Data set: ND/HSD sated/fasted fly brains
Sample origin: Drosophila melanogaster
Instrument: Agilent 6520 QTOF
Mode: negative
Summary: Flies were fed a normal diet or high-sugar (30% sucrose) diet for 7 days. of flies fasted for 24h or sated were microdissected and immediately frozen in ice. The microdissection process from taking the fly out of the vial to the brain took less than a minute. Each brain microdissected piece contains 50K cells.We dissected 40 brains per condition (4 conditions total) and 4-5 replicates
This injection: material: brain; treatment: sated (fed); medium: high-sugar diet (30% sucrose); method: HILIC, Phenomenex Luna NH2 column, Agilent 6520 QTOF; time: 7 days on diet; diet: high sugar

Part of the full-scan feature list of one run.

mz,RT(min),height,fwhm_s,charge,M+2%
286.907,12.88,1.5e3,50,-,-
350.868,12.88,1.4e3,55,-,-
257.046,12.88,8.6e2,45,-,-
176.927,12.90,1.2e3,35,-,-
263.012,12.90,1.0e3,16,-,-
354.860,12.90,8.3e2,12,-,-
238.957,12.92,8.5e2,13,-,-
238.902,12.92,6.8e2,8,-,-
450.824,12.93,7.5e2,19,-,-
968.001,12.95,6.5e2,67,-,-
302.946,12.98,7.9e2,29,-,-
314.925,13.00,7.8e2,20,-,-
238.954,13.00,7.1e2,6,-,-
456.838,13.00,6.9e2,21,-,-
198.908,13.00,6.7e2,11,-,-
187.072,13.03,7.0e2,15,-,-
392.867,13.03,6.6e2,8,-,-
416.838,13.05,8.2e2,34,-,-
217.002,13.05,6.9e2,43,-,-
358.942,13.05,6.3e2,14,-,-
255.233,13.07,1.4e3,43,-,-
164.965,13.07,1.0e3,7,-,-
258.924,13.07,7.9e2,15,-,-
214.930,13.08,8.9e2,9,-,-
233.045,13.08,7.6e2,18,-,-
156.985,13.12,1.0e3,4,-,-
310.887,13.13,1.4e3,5,-,-
140.940,13.13,7.9e2,19,-,-
345.011,13.15,7.6e2,10,-,-
1002.926,13.17,1.4e3,4,-,-
1030.013,13.17,8.8e2,128,-,-
238.900,13.20,8.9e2,22,-,-
280.968,13.20,7.9e2,11,-,-
178.978,13.20,6.6e2,11,-,-
328.982,13.22,8.4e2,15,-,-
244.906,13.23,1.3e3,37,-,-
174.952,13.23,1.3e3,46,-,-
270.934,13.23,1.3e3,21,-,-
222.931,13.23,8.6e2,6,-,-
158.947,13.25,9.5e2,8,-,-
143.107,13.27,1.4e3,58,-,-
262.947,13.28,6.5e2,9,-,-
99.006,13.28,6.3e2,32,-,-
292.891,13.30,1.2e3,9,-,-
124.963,13.30,9.7e2,58,-,-
227.201,13.30,8.1e2,20,-,-
258.985,13.30,8.1e2,14,-,-
121.031,13.30,7.7e2,45,-,-
162.959,13.30,7.3e2,35,-,-
134.973,13.32,1.4e3,101,-,-
220.889,13.32,9.7e2,32,-,-
350.872,13.33,1.2e3,8,-,-
336.904,13.33,1.1e3,11,-,-
158.950,13.33,1.0e3,52,-,-
216.921,13.33,8.8e2,39,-,-
244.908,13.35,1.2e3,6,-,-
276.942,13.37,1.5e3,38,-,-
244.905,13.37,1.2e3,18,-,-
258.924,13.37,1.1e3,12,-,-
262.873,13.37,7.3e2,14,-,-
230.924,13.38,1.3e3,28,-,-
222.927,13.38,9.4e2,16,-,-
177.982,13.38,7.9e2,4,-,-
94.981,13.40,1.6e3,136,-,-
181.007,13.40,1.3e3,14,-,-
214.934,13.40,1.2e3,19,-,-
238.900,13.42,8.8e2,5,-,-
247.049,13.42,7.9e2,14,-,-
233.045,13.42,7.2e2,14,-,-
177.985,13.43,7.7e2,6,-,-
178.980,13.43,6.7e2,33,-,-
286.911,13.45,1.7e3,9,-,-
171.138,13.45,1.1e3,103,-,-
258.983,13.45,7.1e2,10,-,-
314.920,13.47,7.5e2,10,-,-
285.099,13.52,8.8e2,32,-,-
257.043,13.52,6.3e2,9,-,-
214.924,13.53,1.0e3,10,-,-
283.264,13.55,9.9e2,34,-,-
255.232,13.57,1.8e3,178,-,-
180.947,13.60,8.8e2,8,-,-
326.854,13.63,6.4e2,10,-,-
181.006,13.65,6.9e2,7,-,-
246.898,13.67,1.1e3,22,-,-
204.965,13.68,8.8e2,18,-,-
233.048,13.68,7.7e2,13,-,-
238.903,13.70,8.4e2,14,-,-
216.919,13.70,6.3e2,7,-,-
246.982,13.73,6.7e2,22,-,-
302.145,13.75,1.0e3,16,-,-
691.975,13.75,8.5e2,66,-,-
238.899,13.75,8.3e2,14,-,-
255.106,13.75,6.7e2,14,-,-
302.150,13.78,7.0e2,15,-,-
208.935,13.80,9.6e2,21,-,-
352.866,13.80,6.5e2,25,-,-
233.044,13.82,1.1e3,20,-,-
288.909,13.82,8.3e2,9,-,-
276.942,13.82,8.0e2,25,-,-
230.916,13.83,8.8e2,37,-,-
